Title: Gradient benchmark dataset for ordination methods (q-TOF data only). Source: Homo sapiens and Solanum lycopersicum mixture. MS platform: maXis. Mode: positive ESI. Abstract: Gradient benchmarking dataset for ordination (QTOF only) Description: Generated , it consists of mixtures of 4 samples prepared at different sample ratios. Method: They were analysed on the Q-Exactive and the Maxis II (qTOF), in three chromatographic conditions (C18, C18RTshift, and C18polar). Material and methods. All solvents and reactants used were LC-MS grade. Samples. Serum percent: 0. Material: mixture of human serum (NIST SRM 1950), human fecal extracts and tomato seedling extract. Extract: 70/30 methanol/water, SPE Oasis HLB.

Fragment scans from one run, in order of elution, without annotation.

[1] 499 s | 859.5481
Major, above 25% of base peak: m/z 859.5380
Moderate, 5-25%: m/z 335.2574 169.0276
Minor, below 5%: m/z 622.0182 614.1640 529.2843 515.3734 509.2356 458.4464 404.2499 333.1770 321.0362 313.2816 302.8270 225.1842 209.9374 199.0767 193.0903 171.1108 153.0617 149.0666 133.0910

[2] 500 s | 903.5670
Major, above 25% of base peak: m/z 903.5656
Moderate, 5-25%: m/z 470.3393
Minor, below 5%: m/z 901.4719 844.5159 673.3631 654.1429 645.4697 528.2213 497.3056 471.3529 471.2961 422.1971 409.2470 408.1716 367.1879 337.2679 324.1842 312.8969 303.1562 299.1513 111.0081

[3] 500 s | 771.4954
Major, above 25% of base peak: m/z 771.4901
Moderate, 5-25%: m/z 664.3810 622.0340 415.2753 398.2743 397.2713
Minor, below 5%: m/z 735.8315 680.0860 665.3688 652.4515 509.2319 438.2953 424.2682 416.2842 409.2973 283.1041 267.2237 245.1417 171.1187 155.0690 133.1019 121.1029

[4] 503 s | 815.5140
Major, above 25% of base peak: m/z 815.5107
Minor, below 5%: m/z 735.4142 610.1628 553.5338 552.5287 551.2870 535.3038 517.2145 509.2692 491.2697 433.2781 398.2755 397.2760 358.2935 357.2851 313.2730 222.1382 220.1734 181.0816 174.1155 167.0681 148.0779

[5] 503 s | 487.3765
Major, above 25% of base peak: m/z 487.3757
Moderate, 5-25%: m/z 485.3543 449.2650 431.2406 413.2321
Minor, below 5%: m/z 464.2328 446.2108 445.2189 434.7423 429.2127 388.1045 366.0479 342.3199 337.2694 319.1917 291.1823 255.2174 201.1623 191.9582 191.0431 176.1144 155.0068

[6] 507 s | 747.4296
Major, above 25% of base peak: m/z 747.4279
Moderate, 5-25%: m/z 520.3002 519.2917 469.2010 357.2768
Minor, below 5%: m/z 744.4454 470.2056 469.1371 358.2785 339.2657 336.2625 335.2606 285.1029 261.2112 251.1253 229.1632 193.1180 175.1118 161.1373 147.1184 115.0413 95.0868

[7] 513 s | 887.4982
Major, above 25% of base peak: m/z 887.4959
Moderate, 5-25%: m/z 631.2650
Minor, below 5%: m/z 852.4712 747.4210 661.3751 659.3677 633.2639 632.2534 626.3072 613.2993 589.1976 563.2667 523.4113 517.1831 501.1302 491.3768 355.0687 335.2580 281.0949 236.9915 211.1311 199.1083

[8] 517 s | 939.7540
Major, above 25% of base peak: m/z 640.4899 639.4861 357.2313
Moderate, 5-25%: m/z 641.4911 375.2420 358.2348 339.2209
Minor, below 5%: m/z 376.2454 340.2231

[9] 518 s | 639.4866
Major, above 25% of base peak: m/z 375.2407 357.2309 339.2202
Moderate, 5-25%: m/z 639.4878 376.2433 358.2341 340.2240 321.2095
Minor, below 5%: m/z 624.2755 579.2664 359.2415 341.2277 322.2165

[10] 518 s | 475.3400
Major, above 25% of base peak: m/z 165.0905
Moderate, 5-25%: m/z 472.3466 440.3350 339.2195 205.1221 203.1072 177.0911 166.0927 164.0854 149.0943 137.0935
Minor, below 5%: m/z 459.3472 458.3408 441.3296 231.1380 219.1419 217.1247 207.1740 201.1297 191.1031 163.1102 159.1150

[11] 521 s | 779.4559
Major, above 25% of base peak: m/z 779.4539
Moderate, 5-25%: m/z 663.3596 520.2943 519.2927 501.2242 184.0756
Minor, below 5%: m/z 745.3356 664.3718 622.0245 521.3035 481.0247 477.2256 363.2447 356.9578 355.2613 239.0932 225.1538 218.9943 215.1734 180.1064 135.1126 121.0991

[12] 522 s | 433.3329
Major, above 25% of base peak: m/z 289.2172 253.1941 177.0922 161.1326
Moderate, 5-25%: m/z 290.2208 271.2084 243.2179 205.1193 179.1080 162.1388 161.0940 151.0721 150.0702 147.1143 137.0642 107.0864
Minor, below 5%: m/z 254.1931 197.1310 157.1002 138.0692 133.1064 131.0844

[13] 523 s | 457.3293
Major, above 25% of base peak: m/z 457.3308
Moderate, 5-25%: m/z 321.2773 313.2695 271.1997 199.0749 183.0453 165.0911 137.0595
Minor, below 5%: m/z 455.3163 445.2914 254.1947 227.1760 219.1741 218.9975 217.0273 159.1231 155.0124 150.1064 123.0673 105.0687 98.9825 95.0848

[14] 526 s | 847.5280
Major, above 25% of base peak: m/z 845.4905 844.4648 519.2849 478.2288 313.2729
Moderate, 5-25%: m/z 844.3590 843.4788 788.1658 778.4527 714.0375 608.6131 589.4864 510.3335 367.0930 349.2819 337.2755 287.1043 275.0016 193.1172 176.1470 117.0775 115.0749

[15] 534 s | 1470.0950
Major, above 25% of base peak: m/z 938.4005 455.1858 427.1956 280.1294 254.1172 120.0806
Moderate, 5-25%: m/z 939.4078 724.3711 704.3013 659.2832 572.2487 512.2184 425.1786 365.1545 295.1421 284.1952 281.1292 280.0974 267.1574 263.1049 155.0713 133.0576

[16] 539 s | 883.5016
Major, above 25% of base peak: m/z 542.3951 541.3858 335.2576 281.1732 207.1363
Moderate, 5-25%: m/z 543.3971 336.2597 282.1800 261.2213 208.1380 189.1259 171.1178 161.1368
Minor, below 5%: m/z 559.4001 337.2529 313.2809 283.1808 148.1178 147.1197 145.0984 133.1013 121.1001

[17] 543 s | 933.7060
Major, above 25% of base peak: m/z 636.4582 635.4551 355.2153
Moderate, 5-25%: m/z 637.4612 373.2268 356.2191 337.2050
Minor, below 5%: m/z 374.2302

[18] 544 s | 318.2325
Major, above 25% of base peak: m/z 245.2310 245.1421 235.2343 233.0936 231.1296 219.1278 217.1134 207.0954 199.0992 199.0709 165.0923 151.1036 147.1192 142.1302 141.1258 137.1335 137.0903 123.1121 110.1032 108.0898 105.0713 95.0865

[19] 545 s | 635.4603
Major, above 25% of base peak: m/z 373.2262 355.2151
Moderate, 5-25%: m/z 374.2219 356.2166 337.2057
Minor, below 5%: m/z 633.4070 633.3416 517.2830 378.2274 357.2306 338.2031 337.1596 337.1053 335.2807 335.2073 321.2440 286.1345 283.1477 197.1346 155.1015 149.1347 119.0862

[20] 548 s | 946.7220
Major, above 25% of base peak: m/z 485.3574 484.3520
Moderate, 5-25%: m/z 486.3605 483.3414
Minor, below 5%: m/z 321.2766

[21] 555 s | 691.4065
Major, above 25% of base peak: m/z 691.4012
Moderate, 5-25%: m/z 674.2568 602.0459 520.2924 519.2975 513.3629 413.1798 367.1454 365.1412 281.1829 281.0622 235.1369 223.1273 223.0504 187.1099 184.0764 175.1072 157.1004 135.1144 123.0403 109.1064 83.0461

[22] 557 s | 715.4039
Major, above 25% of base peak: m/z 715.4011 491.2650
Moderate, 5-25%: m/z 713.0958 554.2623 492.2650 488.4192 466.2133 465.2133 461.2321 415.3161 335.2597 267.1034 237.0884 174.8943 151.1514 137.1356 107.0832 105.0714 84.0831
Minor, below 5%: m/z 712.4383 317.1497 145.0914

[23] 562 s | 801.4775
Major, above 25% of base peak: m/z 801.4724
Moderate, 5-25%: m/z 799.4713 551.2860 492.2721 491.2644 487.2988 431.2088 345.2303 334.1959 333.2064 307.2269
Minor, below 5%: m/z 753.9593 745.3962 640.4347 639.4445 639.4061 450.4741 425.2152 311.2590 281.0989 129.0697 107.0876

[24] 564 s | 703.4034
Major, above 25% of base peak: m/z 703.4004
Moderate, 5-25%: m/z 519.2897 426.1831 425.1779 227.1299 184.0747
Minor, below 5%: m/z 701.4606 644.0065 544.3746 543.3683 521.3104 471.3387 451.3139 335.2597 313.2773 265.1877 243.0855 187.1499 185.0414 140.9910 123.0835 105.0743

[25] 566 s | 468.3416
Major, above 25% of base peak: m/z 321.2755 177.0929 151.0753
Moderate, 5-25%: m/z 452.3023 431.3495 413.3370 322.2829 293.2695 243.0527 223.1192 222.1255 217.1164 213.0851 205.1210 191.1084 189.1382 189.0915 177.1647 165.0967 161.0974 152.0784 110.1040

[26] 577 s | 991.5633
Major, above 25% of base peak: m/z 991.5544
Moderate, 5-25%: m/z 681.3424
Minor, below 5%: m/z 682.3629 660.3780 622.0396 551.7463 529.3922 488.2223

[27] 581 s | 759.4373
Major, above 25% of base peak: m/z 759.4272 307.2254 184.0747
Moderate, 5-25%: m/z 581.4098 519.2913 482.2166 481.2050 393.2248 367.1851 357.2797 337.2150 293.1102 291.1928 275.1959 263.1337 257.1961 245.0500 231.1807 229.1996 215.1750 189.1632 151.1148

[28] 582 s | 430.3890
Major, above 25% of base peak: m/z 337.2041 312.2935 311.2939 151.0756
Moderate, 5-25%: m/z 430.3931 428.3760 355.2139 349.0417 338.2084 319.1945 221.1163 191.1069 189.0883 177.0921 165.0899 152.0761 135.0835 116.9851
Minor, below 5%: m/z 217.1184 215.8460 158.9948 123.1161

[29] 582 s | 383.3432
Major, above 25% of base peak: m/z 383.3395
Moderate, 5-25%: m/z 381.3315 187.1248 173.1124 160.1003
Minor, below 5%: m/z 365.3262 355.2098 347.2923 339.1690 335.1579 334.8237 299.2686 280.1172 241.0654 198.0224 177.0131 175.0098 173.0500 163.1444 161.9632 121.0612 84.0821

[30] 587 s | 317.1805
Major, above 25% of base peak: m/z 317.1781
Moderate, 5-25%: m/z 297.1404 279.1287 245.1092 229.0709 217.0815 209.0854 189.0465 169.0169 165.0081 146.9967 110.9743 109.1009 97.9705
Minor, below 5%: m/z 291.1274 265.1143 261.1185 257.1031 254.0696 244.0955 236.0559 183.0117

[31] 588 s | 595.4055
Major, above 25% of base peak: m/z 335.1888 317.1785
Moderate, 5-25%: m/z 336.1935 318.1813
Minor, below 5%: m/z 358.2052

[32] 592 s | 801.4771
Major, above 25% of base peak: m/z 801.4759
Moderate, 5-25%: m/z 491.2588
Minor, below 5%: m/z 799.4377 798.4484 552.2848 551.2810 524.2538 523.2444 519.2905 497.2812 493.2777 492.2679 471.3622 363.2199 335.2533 334.2096 333.2020 283.0198 243.0838 184.0751 157.0984 93.0712

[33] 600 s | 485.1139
Major, above 25% of base peak: m/z 485.1131
Moderate, 5-25%: m/z 303.0513 302.0609 301.0614 227.0398 226.0468 225.0429 223.0639
Minor, below 5%: m/z 409.2053 381.6999 322.2825 300.0584 299.0602 288.0085 287.0094 285.0363 283.0549 281.0515 228.0421 224.0578 192.9915 151.0778

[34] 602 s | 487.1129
Major, above 25% of base peak: m/z 487.1098 485.3598 485.1109
Minor, below 5%: m/z 476.0086 401.8847 380.7266 353.7924 321.2674 317.1703 311.1245 283.0185 266.1620 236.9931 229.0294 226.0477 224.0647 211.0612 190.0949 166.0483 165.0834 161.0944 95.0908

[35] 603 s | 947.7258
Major, above 25% of base peak: m/z 485.3581 484.3527
Moderate, 5-25%: m/z 487.3709 486.3661 335.2579 321.2774
Minor, below 5%: m/z 833.2843 764.9616 647.4751 583.9996 488.3640 483.3421 461.2586 425.3519 397.3016 365.1439 339.2948 281.0734 215.0249 161.1356 148.1258 99.0499

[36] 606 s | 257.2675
Major, above 25% of base peak: m/z 257.2648 228.8926 102.0903 88.0771
Moderate, 5-25%: m/z 255.2579 248.8710 246.9062 238.2500 230.8847 215.8932 174.9019 142.1615 139.0060 116.1093 115.9647

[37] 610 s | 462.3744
Major, above 25% of base peak: m/z 205.1226 165.0898
Moderate, 5-25%: m/z 445.3735 444.3646 359.0423 299.0701 283.0201 263.1348 225.0498 215.1084 213.0716 211.9608 206.1284 203.1081 190.0988 187.1136 181.1283 178.1008 166.0974 164.0860 159.1221 149.1055

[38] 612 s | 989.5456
Major, above 25% of base peak: m/z 989.5395
Moderate, 5-25%: m/z 681.3249
Minor, below 5%: m/z 915.3872 903.0659 827.4900 771.5127 711.3199 682.3548 682.3124 639.8812 579.3307 549.9900 456.1296 445.3394 442.3123 418.2533 369.1452 366.2625 355.8100 350.8963 287.1085 226.1207

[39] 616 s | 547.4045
Major, above 25% of base peak: m/z 329.1996 311.1896
Moderate, 5-25%: m/z 330.2069 312.1942 293.1811
Minor, below 5%: m/z 493.9982 329.1601 313.1874 311.1340 294.1841

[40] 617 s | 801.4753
Major, above 25% of base peak: m/z 801.4734 329.1987 311.1883
Moderate, 5-25%: m/z 799.4622 547.4055 523.2512 519.2889 330.2075 312.1963 293.1825
Minor, below 5%: m/z 798.4490 524.2499 520.2885 491.2773 491.2495 471.3501 331.2018 305.1844 294.1809 261.2144 244.1324 151.1143

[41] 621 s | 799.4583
Major, above 25% of base peak: m/z 799.4626
Moderate, 5-25%: m/z 549.2693 523.2538 519.2922 492.2729 491.2639 331.1760
Minor, below 5%: m/z 703.3909 637.4126 551.2795 550.2834 469.2741 335.2515 323.1801 313.2721 307.2230 281.1150 275.2102 243.0869 216.1882 185.0355 184.0740

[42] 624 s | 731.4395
Major, above 25% of base peak: m/z 731.4324
Moderate, 5-25%: m/z 622.0314 520.2888 519.2934 454.2255 453.2047 184.0744
Minor, below 5%: m/z 521.2906 505.3899 363.2405 335.2540 269.0995 261.2425 235.1290 225.0982 209.0834 181.0905 165.1202 145.0559 133.0930 131.0879 97.0279

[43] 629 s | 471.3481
Major, above 25% of base peak: m/z 471.3439
Moderate, 5-25%: m/z 469.3530 376.9636 334.9187 331.2167 316.2191 313.2724 305.8926 299.1498 267.1227 264.0491 252.1013 203.0592 187.9787 177.0649 172.9841 135.1240 130.9547 98.9740
Minor, below 5%: m/z 355.2328 192.1548 119.0832

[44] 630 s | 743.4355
Major, above 25% of base peak: m/z 743.4324
Moderate, 5-25%: m/z 622.0221 520.2972 519.2917 466.2352 465.2096 335.2543 295.1115 243.0862
Minor, below 5%: m/z 522.3048 466.1840 392.9910 366.1859 331.2189 281.1867 204.0838 184.0831 181.0473 179.1431 151.0706 147.1217 81.0751

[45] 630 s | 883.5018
Major, above 25% of base peak: m/z 883.4991
Minor, below 5%: m/z 881.5789 879.3459 743.4254 721.4434 660.3918 659.3593 629.3051 628.2700 627.2590 550.2122 503.3018 485.3756 405.1375 355.1620 341.2468 335.2618 313.2782 283.0208 273.2504 149.1353 124.0863

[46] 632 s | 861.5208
Major, above 25% of base peak: m/z 520.4060 519.4077 313.2747 281.1743 207.1377
Moderate, 5-25%: m/z 521.4110 314.2761 282.1788 239.2364 208.1439 189.1280 171.1180 161.1251 147.1162
Minor, below 5%: m/z 313.2155 291.0643 281.1301 147.0833 145.1031 138.0559 112.0881 93.0450

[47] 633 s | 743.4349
Major, above 25% of base peak: m/z 743.4316
Moderate, 5-25%: m/z 519.2943 465.2063
Minor, below 5%: m/z 581.3855 521.3055 520.2937 519.1851 498.3053 497.3136 466.2101 335.2578 299.1134 281.1763 261.2211 247.1650 247.1271 243.0857 185.0385 147.1189 135.0827 127.0366 119.0851

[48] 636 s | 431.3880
Major, above 25% of base peak: m/z 189.1286 149.0957
Moderate, 5-25%: m/z 203.1438 190.1324 150.0981
Minor, below 5%: m/z 204.1446 189.0976 189.0017 175.1134 174.1039 121.0992

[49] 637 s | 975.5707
Major, above 25% of base peak: m/z 975.5591
Moderate, 5-25%: m/z 681.3522
Minor, below 5%: m/z 972.5748 971.7125 874.3265 814.5261 813.4910 698.3326 697.3484 682.3561 623.4028 622.0262 618.1761 379.2998 377.2832 377.1848 333.2382 325.2047 190.9994

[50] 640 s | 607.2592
Major, above 25% of base peak: m/z 607.2576 549.2491 548.2396 547.2313 475.2149
Moderate, 5-25%: m/z 605.4138 604.4194 604.3549 547.1744 530.2205 524.2776 503.2504 503.2149 502.2312 488.2166 476.2177 313.2831 184.1176 161.1051 121.0834 119.0836 109.0994

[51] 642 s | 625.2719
Major, above 25% of base peak: m/z 623.0316 622.0283
Moderate, 5-25%: m/z 558.0161 540.0061 477.9891
Minor, below 5%: m/z 541.0090 475.9935 455.9846 415.9723 413.9760 393.9688 331.9536

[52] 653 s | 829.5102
Major, above 25% of base peak: m/z 829.5092
Moderate, 5-25%: m/z 566.5511 551.2820 520.3018 519.2850 333.2001 184.0747
Minor, below 5%: m/z 827.5062 668.4708 552.2815 551.2164 525.2787 358.2644 339.2712 328.8101 280.3126 243.0831 223.0200 221.1559 209.0735 105.0694 97.0385

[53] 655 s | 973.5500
Major, above 25% of base peak: m/z 973.5485
Moderate, 5-25%: m/z 971.5806 970.5699 969.5787 681.3507
Minor, below 5%: m/z 969.4934 811.4902 713.3381 696.3239 695.3227 682.3503 661.4216 660.3232 620.9614 610.4734 607.7353 492.9631 389.2474 341.1462 336.2534 243.2073 121.0826

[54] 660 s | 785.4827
Major, above 25% of base peak: m/z 785.4777 184.0727
Moderate, 5-25%: m/z 535.2833 491.2619
Minor, below 5%: m/z 623.4195 609.4501 536.2844 493.2686 492.2641 337.2715 335.2564 333.2424 307.2212 275.2094 259.2059 229.1461 219.1751 185.0773 159.1173 135.1128 124.9993 85.0305

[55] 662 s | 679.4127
Major, above 25% of base peak: m/z 508.5081 184.0749
Moderate, 5-25%: m/z 517.3585 509.5080 370.2456 344.2547 337.2211 335.2560 313.2821 257.1548 239.1295 235.1720 223.1318 185.0757 183.1005 165.0900 163.0772 149.1243 119.0864
Minor, below 5%: m/z 510.4754 387.2667 251.1327

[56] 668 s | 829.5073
Major, above 25% of base peak: m/z 829.5065
Moderate, 5-25%: m/z 551.2862 520.2983 519.2944 333.2021
Minor, below 5%: m/z 732.4208 663.3696 566.5438 552.2729 551.1788 522.3028 521.3043 519.2048 507.4026 497.3115 451.4672 335.2621 334.2057 334.1515 261.2230 184.0703 115.0377

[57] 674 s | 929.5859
Major, above 25% of base peak: m/z 508.4067 507.4068 314.2755 313.2733 269.1752
Moderate, 5-25%: m/z 651.4492 651.4061 587.4726 547.4366 509.4055 467.3760 414.2225 413.2099 349.2434 276.2061 275.2011 257.1972 257.1632 173.0498 157.1026 149.1328 109.1001

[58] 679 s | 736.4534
Major, above 25% of base peak: m/z 308.0935 233.0623 179.0492 165.0922
Moderate, 5-25%: m/z 429.3766 309.0948 291.0721 245.0677 189.0331 166.0984 162.0225 144.0166
Minor, below 5%: m/z 556.4546 485.3651 467.3797 428.3753 310.1052 234.0678 215.0516 187.0596 184.0717 180.0507

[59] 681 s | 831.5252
Major, above 25% of base peak: m/z 829.5052
Moderate, 5-25%: m/z 831.5249 829.3737 551.2841 520.3007 519.2897 508.4067 507.4052 485.3511 413.2184 314.2753 313.2805 195.1383 185.0712
Minor, below 5%: m/z 573.4780 453.1961 369.1923 307.1512 239.2398 184.0704 120.0840 119.0886

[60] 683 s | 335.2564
Major, above 25% of base peak: m/z 335.2521
Moderate, 5-25%: m/z 331.2151 313.2009 286.8601 276.0284 243.0336 231.9017 204.0262 172.1143 170.9998 147.1128 107.0856 101.0602 83.0473 81.0690

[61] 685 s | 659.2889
Major, above 25% of base peak: m/z 659.2883
Minor, below 5%: m/z 615.2792 613.2988 612.2951 603.4479 583.2551 553.3090 536.2423 528.2963 527.1375 526.2676 525.2875 499.1986 392.1717 391.1744 351.1813 347.1416 335.2552 335.2315 277.2236 265.2464 258.1264

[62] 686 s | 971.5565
Major, above 25% of base peak: m/z 335.2547
Moderate, 5-25%: m/z 660.2825 659.2894 336.2597
Minor, below 5%: m/z 969.5699 337.2672 337.1634

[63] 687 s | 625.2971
Major, above 25% of base peak: m/z 623.0317 622.0290
Moderate, 5-25%: m/z 623.2864 591.2602 558.0169 540.0064 477.9899
Minor, below 5%: m/z 592.2635 559.2343 549.2493 541.0126 531.2384 475.9939 455.9856 415.9723 413.9777 393.9713 331.9542
